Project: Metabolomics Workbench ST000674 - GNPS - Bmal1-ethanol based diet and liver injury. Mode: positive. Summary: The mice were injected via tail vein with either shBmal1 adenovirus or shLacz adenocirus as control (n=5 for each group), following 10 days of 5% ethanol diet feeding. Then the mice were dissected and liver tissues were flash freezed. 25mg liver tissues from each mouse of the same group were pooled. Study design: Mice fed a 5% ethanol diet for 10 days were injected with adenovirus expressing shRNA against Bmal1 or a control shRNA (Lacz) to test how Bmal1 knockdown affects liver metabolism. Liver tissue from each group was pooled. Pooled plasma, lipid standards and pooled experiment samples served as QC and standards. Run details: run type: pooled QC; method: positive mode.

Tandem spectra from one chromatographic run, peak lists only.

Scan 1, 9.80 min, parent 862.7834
m/z 88.1135 intensité 413; m/z 547.4692 intensité 11; m/z 549.4868 intensité 45; m/z 563.4650 intensité 10; m/z 575.5021 intensité 219; m/z 577.5159 intensité 56; m/z 589.4841 intensité 10; m/z 603.5329 intensité 150; m/z 845.7173 intensité 22; m/z 862.7784 intensité 999

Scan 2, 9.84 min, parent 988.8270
m/z 88.1129 intensité 117; m/z 599.5064 intensité 9; m/z 602.5267 intensité 10; m/z 631.4868 intensité 13; m/z 655.2271 intensité 8; m/z 689.5756 intensité 18; m/z 749.4931 intensité 9; m/z 821.4641 intensité 8; m/z 821.5021 intensité 17; m/z 824.6736 intensité 32; m/z 893.4864 intensité 8; m/z 893.5311 intensité 11; m/z 903.7094 intensité 12; m/z 907.5234 intensité 48; m/z 923.5825 intensité 11; m/z 953.5906 intensité 25; m/z 953.8673 intensité 10; m/z 970.6412 intensité 15; m/z 971.6354 intensité 37; m/z 971.6808 intensité 7; m/z 971.7562 intensité 7; m/z 988.8264 intensité 999

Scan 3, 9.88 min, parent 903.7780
m/z 59.0641 intensité 35; m/z 60.0841 intensité 38; m/z 100.1151 intensité 31; m/z 101.1081 intensité 35; m/z 102.1287 intensité 999; m/z 103.0883 intensité 56; m/z 103.1315 intensité 125; m/z 184.0706 intensité 89; m/z 563.5047 intensité 28; m/z 575.4974 intensité 49; m/z 576.5131 intensité 42; m/z 601.5057 intensité 50; m/z 602.5318 intensité 35; m/z 623.4922 intensité 113; m/z 788.5922 intensité 37; m/z 815.6279 intensité 25; m/z 816.6818 intensité 38; m/z 821.6815 intensité 25; m/z 844.6050 intensité 81; m/z 868.8318 intensité 35; m/z 886.7039 intensité 100; m/z 886.8194 intensité 70

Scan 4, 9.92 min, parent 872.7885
m/z 263.2365 intensité 26; m/z 264.2394 intensité 22; m/z 572.4734 intensité 51; m/z 573.4840 intensité 314; m/z 574.4897 intensité 881; m/z 575.4926 intensité 999; m/z 576.5031 intensité 53; m/z 577.5052 intensité 67; m/z 599.5009 intensité 164; m/z 600.5054 intensité 486; m/z 601.5081 intensité 731; m/z 837.7198 intensité 49; m/z 855.7307 intensité 667

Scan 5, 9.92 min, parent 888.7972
m/z 88.1133 intensité 60; m/z 313.2709 intensité 23; m/z 575.4990 intensité 63; m/z 577.5156 intensité 999; m/z 589.4814 intensité 25; m/z 615.4939 intensité 48; m/z 871.7339 intensité 191

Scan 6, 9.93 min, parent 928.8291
m/z 74.0984 intensité 9; m/z 100.1130 intensité 8; m/z 101.1096 intensité 10; m/z 102.1288 intensité 260; m/z 831.5262 intensité 16; m/z 863.5847 intensité 8; m/z 893.6297 intensité 8; m/z 911.7143 intensité 24; m/z 928.8244 intensité 999

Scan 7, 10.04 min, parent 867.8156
m/z 88.1142 intensité 999; m/z 89.1189 intensité 231; m/z 116.1419 intensité 27; m/z 117.1411 intensité 28; m/z 521.4601 intensité 97; m/z 549.4672 intensité 40; m/z 550.4839 intensité 30; m/z 550.4999 intensité 80; m/z 552.5085 intensité 150; m/z 553.4976 intensité 160; m/z 563.7890 intensité 151; m/z 578.5225 intensité 266; m/z 579.5278 intensité 432; m/z 580.5136 intensité 143; m/z 580.5353 intensité 102; m/z 599.4965 intensité 125; m/z 607.5643 intensité 126; m/z 780.5666 intensité 47; m/z 799.6790 intensité 324; m/z 809.5679 intensité 72; m/z 852.7166 intensité 25

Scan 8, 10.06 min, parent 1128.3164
m/z 147.0651 intensité 6; m/z 207.0307 intensité 8; m/z 221.0846 intensité 35; m/z 266.9957 intensité 5; m/z 281.0508 intensité 42; m/z 295.1021 intensité 16; m/z 341.0166 intensité 27; m/z 355.0694 intensité 117; m/z 369.1187 intensité 11; m/z 400.9831 intensité 5; m/z 415.0374 intensité 12; m/z 429.0872 intensité 131; m/z 503.1064 intensité 40; m/z 577.1282 intensité 10; m/z 651.1406 intensité 7; m/z 1111.2931 intensité 28; m/z 1128.3115 intensité 999

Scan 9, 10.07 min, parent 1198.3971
m/z 88.1139 intensité 177; m/z 429.3695 intensité 7; m/z 1198.3811 intensité 999

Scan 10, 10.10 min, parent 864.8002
m/z 59.0638 intensité 9; m/z 88.1131 intensité 213; m/z 523.4719 intensité 8; m/z 549.4822 intensité 31; m/z 551.5010 intensité 146; m/z 575.5032 intensité 8; m/z 577.5177 intensité 139; m/z 579.5339 intensité 26; m/z 583.4557 intensité 9; m/z 584.4785 intensité 8; m/z 591.4882 intensité 19; m/z 605.5439 intensité 30; m/z 847.7294 intensité 36; m/z 864.7913 intensité 999

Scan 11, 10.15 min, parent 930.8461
m/z 74.0988 intensité 41; m/z 102.1283 intensité 283; m/z 468.3562 intensité 9; m/z 913.7313 intensité 7; m/z 927.8586 intensité 7; m/z 930.8417 intensité 999

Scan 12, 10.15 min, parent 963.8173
m/z 59.0634 intensité 60; m/z 326.2031 intensité 5; m/z 640.4892 intensité 15; m/z 878.7310 intensité 192; m/z 878.7845 intensité 13; m/z 879.7241 intensité 9; m/z 928.8584 intensité 13; m/z 946.7633 intensité 18; m/z 963.8107 intensité 999

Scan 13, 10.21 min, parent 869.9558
m/z 89.1150 intensité 243; m/z 184.0710 intensité 213; m/z 184.0775 intensité 194; m/z 572.4709 intensité 205; m/z 581.5333 intensité 69; m/z 604.5421 intensité 140; m/z 782.5723 intensité 999

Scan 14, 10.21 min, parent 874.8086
m/z 261.2220 intensité 52; m/z 262.2256 intensité 46; m/z 263.2353 intensité 48; m/z 264.2413 intensité 30; m/z 313.2740 intensité 36; m/z 314.2776 intensité 38; m/z 339.2895 intensité 32; m/z 340.2933 intensité 30; m/z 573.4879 intensité 126; m/z 574.4910 intensité 399; m/z 575.4981 intensité 683; m/z 576.5062 intensité 855; m/z 577.5104 intensité 999; m/z 578.5220 intensité 480; m/z 579.5254 intensité 502; m/z 599.5042 intensité 219; m/z 600.5067 intensité 767; m/z 601.5104 intensité 931; m/z 602.5227 intensité 156; m/z 603.5248 intensité 196; m/z 839.7391 intensité 123; m/z 857.7495 intensité 838

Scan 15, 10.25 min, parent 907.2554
m/z 60.0840 intensité 27; m/z 88.1105 intensité 50; m/z 100.1144 intensité 33; m/z 102.1289 intensité 999; m/z 341.0142 intensité 37; m/z 355.0681 intensité 50; m/z 356.0725 intensité 35; m/z 429.0911 intensité 28; m/z 430.0799 intensité 30; m/z 430.0984 intensité 47; m/z 535.4584 intensité 50; m/z 537.4987 intensité 28; m/z 577.5245 intensité 48; m/z 578.5171 intensité 48; m/z 589.5087 intensité 29; m/z 602.8162 intensité 41; m/z 607.8481 intensité 53; m/z 626.4781 intensité 24; m/z 627.5526 intensité 24; m/z 792.6439 intensité 27; m/z 889.7131 intensité 119; m/z 889.7547 intensité 36

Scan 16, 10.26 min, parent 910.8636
m/z 203.1786 intensité 52; m/z 262.2518 intensité 89; m/z 264.2674 intensité 47; m/z 269.2250 intensité 55; m/z 287.2358 intensité 85; m/z 327.2889 intensité 57; m/z 339.2870 intensité 49; m/z 563.5004 intensité 233; m/z 565.5191 intensité 62; m/z 577.5165 intensité 110; m/z 589.5156 intensité 999; m/z 591.5316 intensité 319; m/z 611.4994 intensité 194; m/z 612.6064 intensité 143; m/z 613.5156 intensité 181; m/z 623.4980 intensité 315; m/z 625.5193 intensité 108; m/z 630.6192 intensité 175; m/z 637.5154 intensité 106; m/z 828.7056 intensité 195; m/z 892.8435 intensité 757; m/z 893.7527 intensité 400

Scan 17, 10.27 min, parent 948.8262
m/z 293.2260 intensité 30; m/z 311.2366 intensité 56; m/z 339.2886 intensité 55; m/z 601.5157 intensité 168; m/z 603.5320 intensité 999; m/z 625.5172 intensité 77; m/z 627.5322 intensité 123; m/z 647.5007 intensité 92; m/z 649.5165 intensité 356; m/z 651.5314 intensité 98; m/z 675.5342 intensité 33; m/z 931.7698 intensité 224

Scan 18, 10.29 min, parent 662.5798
m/z 161.1314 intensité 35; m/z 175.1465 intensité 23; m/z 287.2694 intensité 23; m/z 365.3187 intensité 126; m/z 367.3331 intensité 146; m/z 369.3528 intensité 999

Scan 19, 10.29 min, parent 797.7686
m/z 495.4392 intensité 115; m/z 496.4430 intensité 189; m/z 523.4713 intensité 513; m/z 524.4750 intensité 999; m/z 551.5020 intensité 218; m/z 552.5051 intensité 495; m/z 579.5362 intensité 53; m/z 580.5377 intensité 152

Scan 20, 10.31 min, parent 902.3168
m/z 577.5089 intensité 112; m/z 578.5185 intensité 76; m/z 579.5244 intensité 346; m/z 580.5255 intensité 355; m/z 597.8575 intensité 167; m/z 597.8765 intensité 69; m/z 600.4909 intensité 92; m/z 601.5151 intensité 604; m/z 602.5211 intensité 999; m/z 603.5294 intensité 501; m/z 604.5371 intensité 484; m/z 605.5381 intensité 149; m/z 606.5422 intensité 64; m/z 613.8806 intensité 216; m/z 627.5118 intensité 70; m/z 627.5410 intensité 77; m/z 628.5314 intensité 121; m/z 629.5381 intensité 50; m/z 884.7618 intensité 211; m/z 885.7790 intensité 138; m/z 885.8088 intensité 49; m/z 902.3127 intensité 356

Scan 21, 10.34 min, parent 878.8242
m/z 265.2471 intensité 30; m/z 575.5020 intensité 44; m/z 576.5049 intensité 262; m/z 577.5092 intensité 582; m/z 578.5128 intensité 999; m/z 579.5201 intensité 930; m/z 580.5264 intensité 660; m/z 581.5293 intensité 368; m/z 601.5168 intensité 34; m/z 602.5194 intensité 204; m/z 603.5228 intensité 574; m/z 604.5266 intensité 867; m/z 605.5302 intensité 635; m/z 606.5462 intensité 58; m/z 607.5447 intensité 50; m/z 843.7620 intensité 34; m/z 861.7659 intensité 254

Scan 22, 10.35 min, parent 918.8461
m/z 88.1132 intensité 129; m/z 612.8821 intensité 78; m/z 613.8897 intensité 999; m/z 614.8935 intensité 561; m/z 615.8938 intensité 34; m/z 918.8430 intensité 462

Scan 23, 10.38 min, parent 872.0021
m/z 184.0744 intensité 265; m/z 262.2422 intensité 65; m/z 572.4767 intensité 97; m/z 572.5704 intensité 290; m/z 573.4861 intensité 56; m/z 574.4929 intensité 129; m/z 574.5724 intensité 32; m/z 575.5078 intensité 388; m/z 576.5092 intensité 32; m/z 577.5145 intensité 129; m/z 578.5223 intensité 65; m/z 597.5013 intensité 99; m/z 598.6007 intensité 66; m/z 599.5040 intensité 173; m/z 600.4790 intensité 198; m/z 601.5114 intensité 339; m/z 614.6206 intensité 267; m/z 626.5311 intensité 135; m/z 784.5820 intensité 999; m/z 854.8463 intensité 354

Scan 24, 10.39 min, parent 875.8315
m/z 239.2367 intensité 21; m/z 263.2367 intensité 59; m/z 264.2402 intensité 28; m/z 265.2521 intensité 32; m/z 313.2735 intensité 33; m/z 339.2888 intensité 28; m/z 573.4860 intensité 21; m/z 574.4891 intensité 46; m/z 575.4994 intensité 663; m/z 576.5026 intensité 896; m/z 577.5143 intensité 631; m/z 578.5173 intensité 888; m/z 601.5145 intensité 680; m/z 602.5182 intensité 999; m/z 603.5334 intensité 71; m/z 604.5331 intensité 172; m/z 840.7484 intensité 56; m/z 858.7574 intensité 377; m/z 872.9785 intensité 32

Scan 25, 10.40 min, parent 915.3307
m/z 609.8623 intensité 54; m/z 610.8697 intensité 518; m/z 611.8763 intensité 545; m/z 612.8824 intensité 338; m/z 613.8886 intensité 126; m/z 614.8909 intensité 17; m/z 915.3268 intensité 999

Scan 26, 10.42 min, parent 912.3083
m/z 264.2700 intensité 18; m/z 591.5322 intensité 66; m/z 606.8510 intensité 20; m/z 607.8510 intensité 233; m/z 608.8584 intensité 258; m/z 609.8638 intensité 258; m/z 610.8701 intensité 176; m/z 611.5076 intensité 13; m/z 611.8782 intensité 118; m/z 612.6181 intensité 9; m/z 612.8823 intensité 71; m/z 613.5234 intensité 23; m/z 613.8905 intensité 29; m/z 614.6210 intensité 15; m/z 615.5356 intensité 8; m/z 625.5158 intensité 22; m/z 639.5265 intensité 10; m/z 877.7646 intensité 11; m/z 894.8586 intensité 146; m/z 895.7809 intensité 32; m/z 909.3794 intensité 6; m/z 912.3110 intensité 999

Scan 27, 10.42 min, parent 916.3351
m/z 610.8712 intensité 53; m/z 611.8773 intensité 588; m/z 612.8844 intensité 536; m/z 613.8905 intensité 207; m/z 614.8967 intensité 24; m/z 916.3357 intensité 999

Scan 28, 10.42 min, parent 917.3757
m/z 611.8770 intensité 101; m/z 612.8834 intensité 999; m/z 613.8907 intensité 619; m/z 614.8921 intensité 61

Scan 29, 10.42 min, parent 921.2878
m/z 102.1281 intensité 30; m/z 612.8821 intensité 91; m/z 613.8799 intensité 164; m/z 613.8989 intensité 63; m/z 614.8895 intensité 605; m/z 615.8954 intensité 999; m/z 616.9012 intensité 914; m/z 617.9209 intensité 27

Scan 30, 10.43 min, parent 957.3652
m/z 59.0633 intensité 147; m/z 74.0974 intensité 265; m/z 75.1030 intensité 22; m/z 100.1119 intensité 111; m/z 101.1203 intensité 25; m/z 611.8766 intensité 83; m/z 894.8559 intensité 50; m/z 894.8897 intensité 50; m/z 957.3770 intensité 999
